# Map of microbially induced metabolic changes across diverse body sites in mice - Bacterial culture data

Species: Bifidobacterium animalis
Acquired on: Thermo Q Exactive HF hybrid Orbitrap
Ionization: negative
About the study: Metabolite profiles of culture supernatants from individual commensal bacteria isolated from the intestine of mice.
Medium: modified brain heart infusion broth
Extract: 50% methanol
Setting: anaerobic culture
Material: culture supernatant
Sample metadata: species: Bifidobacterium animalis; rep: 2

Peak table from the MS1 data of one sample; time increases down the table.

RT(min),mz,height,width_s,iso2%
0.57,212.936,2.0e4,5,-
0.57,159.102,1.2e4,2,-
0.58,171.946,1.0e5,5,-
0.58,100.926,9.0e4,3,-
0.58,194.923,8.8e4,3,-
0.58,90.933,8.6e4,4,-
0.58,135.894,7.6e4,12,-
0.58,131.071,7.0e4,3,-
0.58,235.925,5.5e4,4,-
0.58,543.779,5.2e4,5,-
0.58,138.019,4.8e4,4,-
0.58,101.941,4.7e4,5,-
0.58,330.103,4.5e4,4,-
0.58,97.931,4.3e4,5,-
0.58,502.777,4.3e4,3,-
0.58,201.956,4.2e4,4,-
0.58,145.930,4.1e4,4,-
0.58,498.781,3.8e4,4,-
0.58,188.949,3.2e4,4,-
0.58,260.915,3.2e4,2,-
0.58,92.929,3.1e4,3,-
0.58,102.948,3.1e4,5,-
0.58,136.894,3.1e4,4,-
0.58,102.933,3.0e4,3,-
0.58,243.967,3.0e4,4,-
0.58,101.924,2.4e4,5,-
0.58,164.071,2.2e4,7,-
0.58,184.933,2.0e4,4,-
0.58,83.930,2.0e4,5,-
0.58,340.858,1.8e4,2,-
0.58,202.907,1.8e4,7,-
0.58,258.914,1.7e4,5,-
0.58,142.050,1.6e4,5,-
0.58,180.972,1.5e4,4,-
0.58,192.944,1.5e4,3,-
0.58,338.857,1.4e4,2,-
0.58,270.941,1.4e4,5,-
0.58,529.800,1.3e4,3,-
0.58,138.889,1.3e4,5,-
0.58,172.946,1.2e4,4,-
0.58,185.949,1.2e4,5,-
0.58,104.928,1.2e4,2,-
0.58,181.939,1.1e4,4,-
0.58,541.783,1.1e4,2,-
0.59,157.011,7.8e4,4,-
0.59,128.959,7.5e4,5,-
0.59,189.920,4.0e4,5,-
0.59,102.956,3.8e4,5,-
0.59,84.009,2.9e4,5,-
0.59,158.081,2.8e4,6,-
0.59,84.990,2.3e4,5,-
0.59,111.019,2.2e4,5,-
0.59,108.935,2.2e4,7,-
0.59,116.035,2.0e4,5,-
0.59,136.051,1.9e4,7,-
0.59,133.014,1.8e4,5,-
0.59,180.899,1.6e4,5,-
0.59,144.066,1.6e4,6,-
0.59,229.936,1.6e4,6,-
0.59,215.867,1.4e4,5,-
0.59,299.917,1.3e4,5,-
0.59,188.932,1.3e4,5,-
0.59,179.891,1.1e4,5,-
0.59,104.953,1.1e4,5,-
0.60,205.839,6.1e4,5,-
0.60,207.836,5.6e4,5,-
0.60,244.849,3.4e4,5,-
0.60,246.846,3.3e4,5,-
0.60,137.035,2.4e4,7,-
0.60,209.833,1.6e4,6,-
0.60,117.019,1.5e4,5,-
0.60,127.870,1.1e4,10,-
0.60,248.843,1.1e4,6,-
0.62,125.873,2.1e4,9,-
0.62,269.836,1.4e4,6,-
0.63,100.926,2.9e4,3,-
0.63,293.781,2.2e4,5,28
0.63,271.833,1.6e4,6,-
0.64,297.732,7.2e4,4,37
0.64,295.734,5.3e4,5,-
0.64,156.012,3.3e4,5,-
0.64,291.784,2.3e4,5,-
0.65,230.868,3.3e4,5,-
0.65,131.944,2.3e4,8,-
0.65,298.855,1.2e4,4,-
0.67,166.050,4.1e4,5,-
0.67,159.011,2.5e4,3,-
0.68,180.102,8.6e4,2,-
0.68,100.926,6.1e4,4,-
0.68,159.065,5.1e4,2,-
0.68,131.071,4.7e4,4,-
0.68,228.123,4.2e4,2,-
0.68,242.139,3.5e4,3,-
0.68,141.019,3.3e4,3,-
0.68,138.019,2.2e4,3,-
0.68,159.102,1.2e4,3,-
0.68,112.040,1.2e4,3,-
0.69,200.092,9.6e4,3,-
0.69,192.928,8.4e4,3,-
0.69,195.113,7.1e4,4,-
0.69,146.923,7.1e4,3,-
0.69,152.035,5.5e4,2,-
0.69,157.011,5.2e4,3,-
0.69,84.009,4.0e4,3,-
0.69,102.956,3.6e4,4,-
0.69,200.128,3.3e4,4,-
0.69,139.944,3.3e4,3,-
0.69,90.933,2.9e4,2,-
0.69,146.927,2.9e4,4,-
0.69,84.990,2.7e4,3,-
0.69,148.918,2.6e4,2,-
0.69,184.933,2.6e4,2,-
0.69,156.102,2.5e4,3,-
0.69,194.923,2.4e4,3,-
0.69,214.086,2.2e4,3,-
0.69,145.930,2.1e4,3,-
0.69,87.008,1.8e4,4,-
0.69,138.055,1.3e4,4,-
0.69,150.889,1.2e4,4,-
0.69,181.939,1.2e4,2,-
0.69,179.891,1.1e4,4,-
0.69,104.953,1.1e4,3,-
0.70,187.097,9.2e4,2,-
0.70,182.988,8.9e4,3,-
0.70,201.801,8.3e4,10,-
0.70,73.970,5.6e4,3,-
0.70,313.835,5.5e4,8,-
0.70,110.035,5.3e4,4,-
0.70,174.055,4.8e4,2,-
0.70,100.926,4.5e4,3,-
0.70,213.888,4.4e4,4,-
0.70,213.069,4.2e4,2,-
0.70,193.815,3.9e4,10,-
0.70,170.045,3.9e4,2,-
0.70,229.097,3.3e4,3,-
0.70,145.050,2.9e4,4,-
0.70,181.097,2.9e4,2,-
0.70,160.841,2.7e4,10,-
0.70,215.885,2.6e4,3,-
0.70,310.840,2.6e4,7,-
0.70,162.838,2.5e4,4,-
0.70,128.928,2.4e4,4,-
0.70,180.066,2.1e4,4,-
0.70,115.944,2.0e4,8,-
0.70,212.910,1.7e4,4,-
0.70,133.014,1.6e4,4,-
0.70,178.050,1.4e4,4,-
0.70,169.863,1.4e4,4,-
0.70,192.066,1.4e4,2,-
0.70,144.956,1.4e4,6,-
0.70,124.040,1.3e4,3,-
0.70,92.928,1.2e4,4,-
0.70,151.050,1.2e4,4,-
0.70,88.988,1.2e4,4,-
0.71,109.999,9.9e4,4,-
0.71,107.956,9.0e4,3,-
0.71,153.868,7.8e4,11,-
0.71,329.232,5.5e4,3,-
0.71,253.793,5.0e4,4,-
0.71,100.952,4.3e4,5,-
0.71,155.865,3.9e4,12,-
0.71,139.001,3.9e4,4,-
0.71,255.790,3.3e4,4,-
0.71,100.914,3.3e4,7,-
0.71,228.066,3.1e4,2,-
0.71,141.020,2.4e4,3,-
0.71,228.993,2.2e4,3,-
0.71,269.787,2.0e4,4,-
0.71,280.951,2.0e4,2,-
0.71,330.103,1.8e4,4,-
0.71,543.779,1.8e4,4,-
0.71,202.881,1.7e4,4,-
0.71,255.821,1.7e4,4,-
0.71,386.170,1.6e4,3,-
0.71,126.928,1.6e4,2,-
0.71,228.853,1.5e4,4,-
0.71,257.818,1.5e4,4,-
0.71,177.040,1.3e4,3,-
0.71,271.784,1.2e4,3,-
0.71,263.771,1.2e4,5,-
0.71,261.774,1.1e4,10,-
0.71,340.165,1.1e4,4,-
0.71,305.763,1.1e4,2,-
0.73,235.819,9.8e4,4,-
0.73,194.905,9.2e4,4,-
0.73,198.863,8.6e4,4,-
0.73,273.901,6.4e4,4,-
0.73,245.847,6.2e4,4,-
0.73,199.850,5.6e4,12,-
0.73,232.824,4.5e4,4,-
0.73,100.914,4.4e4,6,-
0.73,202.856,4.1e4,4,-
0.73,205.914,3.9e4,3,-
0.73,193.929,3.5e4,2,-
0.73,237.816,3.0e4,4,-
0.73,242.853,3.0e4,4,-
0.73,121.004,2.9e4,4,-
0.73,115.897,2.7e4,7,-
0.73,141.923,2.4e4,4,-
0.73,307.879,2.0e4,4,-
